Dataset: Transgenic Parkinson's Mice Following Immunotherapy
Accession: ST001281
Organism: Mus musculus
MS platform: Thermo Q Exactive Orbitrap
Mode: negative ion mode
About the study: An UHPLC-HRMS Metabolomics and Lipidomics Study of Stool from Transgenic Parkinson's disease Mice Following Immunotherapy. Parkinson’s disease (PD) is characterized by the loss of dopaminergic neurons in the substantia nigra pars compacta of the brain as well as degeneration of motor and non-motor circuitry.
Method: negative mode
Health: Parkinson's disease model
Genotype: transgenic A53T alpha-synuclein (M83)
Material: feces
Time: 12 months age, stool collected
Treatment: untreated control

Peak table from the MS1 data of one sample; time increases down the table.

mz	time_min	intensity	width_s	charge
974.823	9.29	1.6e4	6	-
908.779	9.29	1.6e4	5	-
945.817	9.29	1.6e4	16	-
652.873	9.29	6.6e4	8	-
248.920	9.29	5.8e4	7	-
384.857	9.29	4.4e4	5	-
520.788	9.29	4.3e4	5	-
812.806	9.29	2.9e4	6	-
964.807	9.29	2.3e4	16	-
656.839	9.29	2.2e4	7	-
636.889	9.29	2.1e4	9	-
1116.752	9.29	1.9e4	20	-
1210.742	9.29	1.7e4	9	-
735.845	9.29	1.6e4	86	-
351.843	9.29	1.5e4	28	-
784.831	9.29	1.4e4	2	-
650.924	9.29	1.3e4	6	-
674.835	9.30	5.9e4	8	-
996.822	9.30	4.5e4	35	-
520.799	9.30	3.0e4	6	-
940.792	9.30	2.1e4	6	-
384.863	9.30	1.8e4	4	-
656.959	9.30	1.8e4	3	-
540.904	9.30	1.6e4	7	-
851.822	9.30	1.3e4	180	-
662.845	9.30	4.4e4	12	1
600.815	9.30	3.2e4	8	-
1132.798	9.30	2.2e4	75	-
600.854	9.30	1.7e4	7	-
855.833	9.30	1.5e4	3	-
846.801	9.30	1.2e4	38	-
736.787	9.31	2.6e4	8	-
814.804	9.31	1.8e4	4	-
892.854	9.31	1.8e4	8	-
742.079	9.31	1.4e4	3	-
723.803	9.32	1.8e4	12	-
876.823	9.32	1.8e4	14	-
1352.735	9.32	1.8e4	14	-
1100.781	9.32	1.8e4	12	-
861.851	9.32	1.7e4	84	-
848.814	9.32	1.4e4	4	-
262.075	9.32	1.4e4	4	-
248.908	9.32	1.8e4	14	-
248.928	9.32	1.8e4	3	-
677.309	9.32	1.6e4	3	-
384.874	9.32	1.5e4	2	-
647.057	9.32	1.3e4	8	-
809.842	9.33	2.0e4	140	-
800.819	9.33	1.4e4	10	-
520.780	9.34	2.7e4	3	-
1258.743	9.34	2.0e4	132	-
697.093	9.34	1.4e4	14	-
648.854	9.34	1.4e4	10	-
795.868	9.35	1.9e4	36	-
226.941	9.35	1.5e4	4	-
248.924	9.36	3.4e4	8	-
227.013	9.36	2.1e4	5	-
384.851	9.36	2.0e4	6	-
248.985	9.36	1.4e4	7	-
586.903	9.36	1.3e4	25	-
537.901	9.36	1.3e4	4	-
751.411	9.38	1.3e4	18	-
384.991	9.38	1.3e4	3	-
724.572	9.41	1.3e4	6	-
384.872	9.42	1.7e4	12	-
249.004	9.43	3.8e4	3	-
248.995	9.43	3.1e4	5	-
385.019	9.43	2.7e4	4	-
521.041	9.43	2.5e4	4	-
385.005	9.43	2.3e4	3	-
521.020	9.43	2.0e4	3	-
248.920	9.46	4.5e4	4	-
692.544	9.46	1.7e4	5	-
384.998	9.46	1.7e4	3	-
521.009	9.46	1.5e4	3	-
1124.768	9.47	1.5e4	131	-
248.935	9.47	1.3e4	6	-
956.665	9.48	4.7e4	7	1
204.958	9.48	1.3e4	7	-
842.669	9.48	2.5e4	8	1
384.851	9.51	1.5e4	4	-
703.560	9.52	1.8e4	14	-
816.655	9.53	4.2e4	8	1
698.594	9.53	3.0e4	7	1
443.898	9.53	1.3e4	118	-
248.985	9.54	1.7e4	5	-
356.105	9.54	1.6e4	4	-
766.582	9.55	5.4e4	7	-
249.000	9.55	3.1e4	6	-
1066.624	9.55	1.7e4	7	-
656.812	9.55	1.4e4	8	-
248.924	9.56	4.3e4	3	-
520.800	9.56	3.4e4	5	-
248.993	9.56	3.2e4	2	-
384.865	9.56	3.2e4	3	-
226.946	9.56	1.7e4	3	-
767.585	9.57	2.5e4	8	-
792.937	9.57	1.4e4	4	-
248.935	9.58	1.6e4	3	-
520.877	9.59	4.1e4	28	-
385.021	9.60	2.1e4	3	-
521.044	9.60	1.7e4	3	-
384.991	9.60	1.4e4	5	-
248.973	9.61	5.9e4	6	-
248.995	9.61	2.8e4	7	-
248.932	9.61	2.1e4	15	-
248.985	9.61	1.7e4	3	-
778.576	9.61	1.4e4	6	-
248.990	9.62	1.9e4	3	-
728.561	9.64	2.4e4	8	1
521.038	9.64	1.6e4	10	-
758.607	9.65	1.6e4	7	1
248.935	9.66	1.5e4	2	-
623.573	9.68	2.3e4	8	1
692.565	9.68	3.9e4	7	1
226.994	9.68	1.5e4	229	-
846.668	9.69	2.5e4	7	1
384.983	9.70	1.3e4	17	-
248.996	9.71	2.5e4	7	-
248.929	9.71	1.9e4	10	-
385.005	9.71	1.9e4	6	-
521.021	9.71	1.8e4	5	-
248.921	9.72	3.6e4	7	-
520.786	9.72	2.0e4	10	-
226.946	9.72	1.4e4	24	-
1317.297	9.75	1.2e4	4	-
987.798	9.76	1.4e4	17	-
248.990	9.78	1.5e4	3	-
1472.735	9.79	6.1e4	216	-
226.990	9.84	3.6e4	695	-
792.937	9.84	1.5e4	14	-
1268.771	9.84	1.3e4	25	-
226.969	9.84	2.6e4	263	-
249.003	9.85	4.7e4	3	-
385.015	9.85	3.6e4	2	-
248.915	9.85	3.5e4	6	-
521.034	9.85	3.0e4	2	-
384.850	9.85	2.5e4	2	-
520.775	9.85	2.1e4	2	-
227.014	9.85	1.9e4	12	-
248.925	9.87	2.6e4	5	-
384.858	9.88	3.4e4	18	-
248.985	9.88	1.4e4	22	-
617.090	9.88	1.2e4	39	-
385.020	9.89	3.0e4	10	-
794.612	9.89	3.1e4	8	-
248.974	9.90	5.9e4	9	-
726.627	9.90	1.8e4	6	1
384.976	9.90	1.6e4	14	-
248.935	9.90	1.5e4	13	-
520.974	9.90	1.4e4	13	-
520.787	9.91	3.0e4	6	-
226.943	9.91	2.0e4	8	-
385.006	9.92	3.1e4	5	-
521.020	9.92	2.7e4	4	-
227.012	9.92	1.6e4	9	-
795.616	9.92	1.4e4	7	-
226.988	9.93	2.6e4	223	-
877.682	9.94	5.7e4	8	1
719.859	9.94	1.3e4	24	-
768.597	9.95	4.1e4	10	-
944.666	9.95	3.5e4	7	1
780.598	9.95	1.7e4	10	-
700.610	9.96	2.4e4	8	-
830.671	9.96	1.9e4	8	1
249.004	9.97	3.7e4	4	-
769.602	9.98	2.6e4	8	-
521.036	9.98	2.5e4	7	-
520.800	9.98	2.0e4	4	-
656.839	9.98	1.9e4	131	-
356.105	9.98	1.8e4	4	-
384.866	9.98	1.8e4	3	-
599.872	9.98	1.3e4	42	-
384.915	10.04	4.7e4	22	-
384.976	10.05	1.7e4	17	-
792.937	10.05	1.4e4	5	-
248.920	10.06	3.9e4	13	-
520.795	10.06	2.9e4	4	-
249.002	10.07	4.7e4	3	-
385.015	10.07	3.5e4	3	-
227.015	10.07	1.9e4	9	-
385.004	10.07	2.5e4	14	-
521.021	10.07	2.1e4	10	-
696.099	10.08	1.3e4	8	-
860.683	10.09	1.3e4	5	-
792.785	10.09	1.7e4	128	-
504.885	10.10	1.3e4	195	-
1488.708	10.10	1.2e4	8	-
792.800	10.11	2.1e4	137	-
687.170	10.11	1.5e4	85	-
940.793	10.11	1.3e4	2	-
657.074	10.12	1.5e4	27	-
627.560	10.12	2.7e4	8	1
654.578	10.12	2.1e4	7	-
591.582	10.12	2.1e4	8	-
709.587	10.12	1.7e4	9	-
912.790	10.12	1.6e4	44	-
248.974	10.13	6.6e4	20	-
356.105	10.13	2.0e4	5	-
751.566	10.14	3.9e4	7	1
